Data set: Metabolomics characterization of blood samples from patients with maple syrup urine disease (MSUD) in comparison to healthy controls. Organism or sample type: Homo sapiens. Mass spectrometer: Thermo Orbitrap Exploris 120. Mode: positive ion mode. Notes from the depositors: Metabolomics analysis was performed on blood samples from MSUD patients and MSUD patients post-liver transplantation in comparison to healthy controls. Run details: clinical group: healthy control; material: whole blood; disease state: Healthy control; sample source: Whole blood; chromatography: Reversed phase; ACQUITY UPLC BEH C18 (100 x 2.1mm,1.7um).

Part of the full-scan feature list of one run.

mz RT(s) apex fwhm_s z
121.084 95 4.2e6 1 -
710.365 95 4.1e6 2 -
149.060 95 2.5e6 1 -
621.194 95 2.4e6 2 2
131.049 95 1.7e6 1 -
240.102 95 1.7e6 1 -
195.123 95 1.5e6 2 -
279.686 95 8.9e6 2 2
263.139 95 2.0e6 2 1
215.049 95 1.8e6 1 -
712.220 95 1.8e6 1 -
712.363 95 1.7e6 1 -
445.139 96 1.4e7 2 1
173.128 96 4.6e6 2 -
232.154 96 7.4e6 2 1
185.128 96 2.4e6 1 -
239.149 96 2.2e6 2 -
99.512 96 1.9e6 20 -
654.208 96 1.5e6 2 1
90.526 96 2.2e6 5 -
231.170 96 1.9e6 2 -
205.097 96 8.6e7 2 1
188.071 96 7.2e7 2 1
181.072 96 2.1e7 2 1
207.113 96 1.7e6 1 -
952.299 97 3.7e6 2 3
247.144 97 8.1e7 2 1
779.520 97 1.9e7 2 -
714.727 97 1.9e7 2 -
779.611 97 1.8e7 2 -
714.560 97 1.7e7 2 3
779.702 97 1.5e7 2 -
857.371 97 1.4e7 2 -
857.471 97 1.3e7 2 -
779.793 97 1.2e7 2 1
659.748 97 1.1e7 1 -
857.271 97 1.0e7 2 -
714.477 97 9.4e6 2 3
779.338 97 8.8e6 2 -
714.977 97 8.7e6 2 -
659.671 97 8.2e6 1 -
952.522 97 8.1e6 2 -
952.411 97 6.8e6 2 3
857.171 97 5.6e6 2 2
857.771 97 5.3e6 2 -
715.061 97 5.1e6 1 1
952.856 97 5.0e6 2 -
659.594 97 4.9e6 2 -
660.056 97 4.5e6 1 -
779.246 97 4.1e6 2 1
413.154 97 4.1e6 2 2
857.070 97 2.5e6 2 1
780.066 97 2.5e6 1 1
659.517 97 2.4e6 2 -
660.133 97 2.1e6 2 -
952.188 97 2.1e6 1 1
714.643 97 2.0e7 2 -
779.428 97 1.4e7 2 -
857.571 97 1.1e7 2 -
659.825 97 9.9e6 1 -
779.884 97 8.8e6 2 -
659.902 97 8.7e6 1 -
659.979 97 7.0e6 2 -
714.393 97 4.6e6 2 -
779.975 97 4.5e6 2 -
857.872 97 3.7e6 2 -
246.170 97 3.1e6 1 -
493.281 97 2.9e6 1 1
324.180 97 2.4e6 1 -
660.211 97 2.0e6 1 -
857.972 97 1.9e6 2 -
279.633 97 3.7e6 2 2
694.729 97 1.5e6 1 2
695.105 98 2.5e6 1 -
694.854 98 1.9e6 2 2
617.760 98 1.6e6 2 -
794.119 98 1.6e6 2 -
617.871 98 1.5e6 2 -
694.979 98 2.4e6 2 -
793.975 98 1.6e6 2 -
757.253 98 1.7e6 2 -
721.337 98 1.7e6 2 -
721.289 98 1.5e6 2 -
688.458 98 1.5e6 2 -
757.303 99 1.7e6 2 -
688.503 99 1.5e6 3 -
688.549 99 1.5e6 2 -
195.088 99 1.9e7 2 1
464.206 99 2.4e6 2 1
797.161 99 2.4e6 2 -
446.196 99 1.7e6 2 -
688.412 99 1.5e6 2 -
265.118 99 1.9e6 2 -
721.194 99 1.8e6 3 -
462.191 99 3.9e6 2 1
904.928 99 2.0e6 2 -
434.196 100 3.7e6 2 1
361.139 100 3.6e6 3 1
469.123 100 3.2e6 2 2
202.078 100 1.8e6 31 -
904.851 100 1.8e6 2 -
236.168 100 2.0e6 3 -
286.201 100 3.8e6 2 1
180.066 100 2.2e6 2 -
204.105 100 3.7e6 3 -
212.092 100 1.7e6 3 -
211.144 100 1.7e6 3 -
299.149 101 3.3e6 3 1
288.217 101 1.9e6 3 1
321.131 101 2.6e6 3 1
165.076 101 1.9e6 3 -
403.233 102 1.8e6 17 -
314.233 103 2.6e6 3 1
316.248 104 2.3e6 3 1
315.134 106 2.6e6 5 1
616.177 107 3.4e6 3 1
110.020 107 7.5e6 5 -
98.512 107 5.6e6 7 -
372.311 109 1.8e6 3 1
166.086 109 1.6e6 4 1
424.342 110 1.7e7 3 1
427.267 110 1.6e6 7 1
112.018 110 2.5e6 28 -
400.342 111 1.6e7 3 1
426.358 111 3.0e7 3 1
98.512 111 1.1e7 6 -
111.020 111 6.7e6 22 -
228.196 111 2.2e6 4 1
110.020 112 1.7e7 4 -
182.985 112 2.9e6 4 1
113.964 112 2.1e6 19 -
331.248 113 2.2e6 7 1
163.112 113 1.9e6 4 1
428.373 113 1.6e7 2 1
89.507 113 4.4e6 6 -
353.230 113 1.7e6 4 1
110.020 115 1.7e7 3 -
89.507 115 4.8e6 2 -
158.154 115 4.1e6 4 1
98.512 115 1.1e7 4 -
89.507 116 4.3e6 1 -
110.020 116 1.8e7 2 -
432.238 116 7.2e6 5 -
387.193 116 4.0e6 4 1
432.251 116 2.3e6 5 1
286.144 117 7.3e6 5 1
98.512 117 9.6e6 1 -
548.318 117 4.4e6 6 2
460.270 118 2.1e7 6 1
415.212 118 1.3e7 5 1
453.168 118 9.8e6 6 1
437.194 118 4.5e6 6 1
433.242 118 1.9e6 5 1
473.265 118 1.8e6 6 1
182.985 119 4.2e6 7 -
380.256 120 1.8e6 4 1
195.102 120 2.8e6 3 1
468.309 121 2.1e6 3 1
74.096 121 4.8e6 6 -
154.990 121 3.8e6 19 -
369.352 121 3.2e6 6 1
110.020 122 2.1e7 1 -
89.507 123 5.4e6 7 -
141.959 123 2.0e6 17 -
109.023 123 1.5e6 16 -
110.020 123 2.2e7 7 1
182.985 123 6.0e6 10 -
98.512 123 1.1e7 5 -
110.522 123 1.9e6 18 -
74.096 123 6.2e6 2 -
494.324 123 2.0e6 4 -
544.340 124 9.7e6 3 1
502.293 124 5.2e6 3 1
520.340 125 4.4e7 4 1
102.128 125 5.6e6 7 -
558.296 125 4.4e6 4 1
287.633 125 3.9e6 3 2
184.986 125 2.5e6 11 -
98.512 125 8.2e6 1 -
542.322 125 6.7e6 4 1
478.293 126 1.9e6 4 1
98.512 126 6.6e6 1 -
74.096 126 7.8e6 5 -
102.128 127 5.6e6 3 -
101.071 127 1.7e6 8 -
98.512 128 5.9e6 4 -
399.251 128 3.6e6 4 1
101.071 128 1.8e6 2 -
444.309 128 1.6e6 4 1
74.096 128 7.4e6 2 -
74.097 131 7.7e6 1 -
110.020 131 5.4e6 4 -
102.128 131 6.1e6 1 -
124.087 133 2.9e6 14 -
101.071 134 1.9e6 19 -
682.364 135 3.7e6 3 1
654.332 135 2.3e6 3 1
496.340 136 1.8e7 12 1
74.096 137 8.4e6 6 -
102.128 137 6.9e6 6 -
